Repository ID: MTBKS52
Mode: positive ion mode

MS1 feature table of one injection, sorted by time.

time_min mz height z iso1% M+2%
1.89 666.058 4.2e1 - - -
1.89 241.154 3.7e1 - - -
1.89 189.957 3.3e1 - - -
1.89 667.075 2.9e1 - - -
1.89 381.092 1.4e1 - - -
1.89 130.050 5.3e1 - - -
1.89 615.150 4.5e1 - - -
1.89 113.963 4.3e1 - - -
1.89 219.129 2.8e1 - - -
1.90 152.056 5.3e1 - - -
1.91 159.032 2.0e1 - - -
1.92 247.126 2.2e1 - - -
1.93 141.011 1.0e1 - - -
1.94 170.045 5.3e1 - - -
1.94 117.937 9.1e0 - - -
1.96 130.006 9.1e0 - - -
1.96 515.124 6.3e0 - - -
1.97 357.210 1.2e1 - - -
1.98 114.969 7.1e0 - - -
1.99 237.083 6.1e0 - - -
2.00 130.967 3.2e1 - - -
2.00 649.206 1.1e1 - - -
2.00 102.095 9.1e0 - - -
2.01 158.004 1.4e1 - - -
2.02 113.966 4.9e1 - - -
2.02 130.002 6.8e0 - - -
2.03 128.954 3.4e1 - - -
2.04 115.036 7.1e0 - - -
2.05 133.106 5.0e1 - - -
2.05 116.069 1.8e1 - - -
2.05 134.105 8.1e0 - - -
2.06 115.961 7.7e0 - - -
2.08 158.004 2.3e1 - - -
2.10 239.100 2.2e1 - - -
2.11 113.964 4.7e1 - - -
2.11 143.112 1.1e1 - - -
2.11 102.013 1.0e1 - - -
2.12 102.089 8.3e0 - - -
2.13 316.146 9.1e0 - - -
2.14 112.959 1.4e1 - - -
2.14 159.964 8.1e0 - - -
2.16 251.103 7.1e0 - - -
2.18 123.043 9.1e0 - - -
2.20 158.001 2.3e1 - - -
2.20 574.109 1.0e1 - - -
2.21 307.082 1.6e1 - - -
2.21 148.058 7.6e0 - - -
2.22 128.952 4.2e1 - - -
2.22 139.027 1.0e1 - - -
2.23 114.972 1.4e1 - - -
2.23 115.962 9.4e0 - - -
2.23 304.144 8.9e0 - - -
2.27 335.131 1.8e1 - - -
2.28 102.088 1.3e1 - - -
2.28 358.206 1.2e1 - - -
2.28 111.992 1.0e1 - - -
2.28 100.508 7.9e0 - - -
2.29 117.929 7.1e0 - - -
2.29 159.976 7.1e0 - - -
2.30 159.962 7.1e0 - - -
2.31 186.956 2.9e1 - - -
2.31 145.930 1.5e1 - - -
2.33 538.115 4.1e1 - - -
2.33 114.977 1.1e1 - - -
2.33 111.024 1.9e1 - - -
2.33 102.016 8.6e0 - - -
2.36 283.129 3.0e1 - - -
2.36 102.094 1.3e1 - - -
2.38 158.002 2.4e1 - - -
2.38 194.115 6.1e0 - - -
2.38 116.974 6.1e0 - - -
2.38 169.972 9.1e0 - - -
2.39 128.953 5.0e1 - - -
2.39 114.971 1.3e1 - - -
2.43 182.963 1.0e1 - - -
2.44 179.054 2.1e1 - - -
2.44 111.020 1.7e1 - - -
2.45 117.956 7.8e0 - - -
2.46 169.049 3.9e1 - - -
2.46 187.060 2.5e1 - - -
2.46 143.955 1.2e1 - - -
2.46 143.043 8.1e0 - - -
2.47 202.949 9.1e0 - - -
2.48 102.015 1.0e1 - - -
2.49 158.001 2.4e1 - - -
2.49 115.966 1.2e1 - - -
2.50 102.088 1.1e1 - - -
2.53 247.964 2.8e1 - - -
2.55 102.014 1.6e1 - - -
2.55 182.970 1.4e1 - - -
2.55 117.934 9.1e0 - - -
2.55 111.980 8.5e0 - - -
2.56 131.049 5.3e1 - - -
2.56 103.053 2.5e1 - - -
2.57 322.223 1.1e1 - - -
2.60 137.062 2.9e1 - - -
2.60 311.125 2.6e1 - - -
2.60 745.360 1.1e1 - - -
2.61 338.109 2.6e1 - - -
2.62 434.155 5.4e1 - - -
2.63 215.143 8.7e0 - - -
2.64 112.965 8.8e0 - - -
2.65 186.957 2.9e1 - - -
2.66 370.000 4.6e1 - - -
2.66 158.004 3.0e1 - - -
2.66 217.111 1.5e1 - - -
2.66 159.966 1.0e1 - - -
2.67 249.127 2.1e1 - - -
2.68 130.008 1.1e1 - - -
2.68 100.507 7.1e0 - - -
2.72 422.158 2.5e1 - - -
2.73 405.138 1.0e1 - - -
2.74 111.978 1.5e1 - - -
2.75 114.976 1.2e1 - - -
2.75 201.125 1.1e1 - - -
2.76 110.014 1.0e1 - - -
2.76 246.143 2.3e1 - - -
2.76 112.957 1.0e1 - - -
2.79 159.031 3.7e1 - - -
2.80 102.014 1.3e1 - - -
2.81 114.971 1.5e1 - - -
2.82 111.020 2.3e1 - - -
2.85 158.005 2.6e1 - - -
2.86 259.041 5.2e1 - - -
2.86 103.037 8.1e0 - - -
2.87 132.103 1.3e1 - - -
2.87 159.973 6.1e0 - - -
2.88 111.982 1.6e1 - - -
2.89 112.962 1.8e1 - - -
2.90 139.027 8.1e0 - - -
2.90 169.979 6.1e0 - - -
2.92 117.934 8.1e0 - - -
2.93 145.930 1.4e1 - - -
2.95 229.149 2.1e1 - - -
2.96 320.123 9.1e0 - - -
2.96 110.016 9.1e0 - - -
2.97 158.002 2.8e1 - - -
3.00 100.508 1.0e1 - - -
3.01 158.007 2.4e1 - - -
3.02 114.970 1.2e1 - - -
3.03 130.968 4.9e1 - - -
3.03 186.959 2.6e1 - - -
3.04 128.953 3.8e1 - - -
3.05 102.089 1.0e1 - - -
3.05 142.967 9.4e0 - - -
3.06 186.954 2.6e1 - - -
3.06 757.186 1.7e1 - - -
3.06 143.964 9.1e0 - - -
3.07 502.127 3.4e1 - - -
3.07 117.937 9.1e0 - - -
3.07 197.994 7.1e0 - - -
3.08 112.966 1.1e1 - - -
3.09 128.950 3.9e1 - - -
3.09 231.169 4.3e1 - - -
3.09 115.966 1.1e1 - - -
3.11 229.154 4.7e1 - - -
3.11 253.118 2.8e1 - - -
3.11 100.506 8.1e0 - - -
3.11 139.019 8.1e0 - - -
3.14 159.972 8.1e0 - - -
3.15 111.990 1.2e1 - - -
3.15 208.940 6.7e0 - - -
3.16 116.069 7.1e0 - - -
3.16 886.188 7.1e0 - - -
3.17 111.019 2.8e1 - - -
3.19 158.004 2.6e1 - - -
3.19 102.015 1.7e1 - - -
3.20 130.009 1.7e1 - - -
3.22 209.096 1.4e1 - - -
3.22 112.015 1.1e1 - - -
3.23 111.975 1.1e1 - - -
3.24 182.964 1.2e1 - - -
3.24 158.083 8.7e0 - - -
3.24 113.059 7.1e0 - - -
3.25 140.044 1.6e1 - - -
3.28 128.952 4.2e1 - - -
3.28 158.003 3.1e1 - - -
3.28 100.506 8.1e0 - - -
3.28 169.975 6.2e0 - - -
3.29 112.958 9.1e0 - - -
3.31 112.016 1.1e1 - - -
3.33 171.067 1.8e1 - - -
3.34 102.096 1.3e1 - - -
3.35 159.966 7.1e0 - - -
3.36 158.006 2.8e1 - - -
3.36 154.998 1.7e1 - - -
3.36 156.972 1.3e1 - - -
3.36 727.208 9.1e0 - - -
3.37 730.161 5.4e1 1 25 -
3.37 112.961 1.6e1 - - -
3.37 375.081 8.1e0 - - -
3.38 114.095 9.3e0 - - -
3.39 743.187 9.0e0 - - -
3.40 916.211 1.0e1 - - -
3.43 405.184 7.1e0 - - -
3.44 193.086 8.1e0 - - -
3.45 186.958 2.9e1 - - -
3.45 102.092 1.3e1 - - -
3.46 171.991 7.1e0 - - -
3.48 186.953 3.3e1 - - -
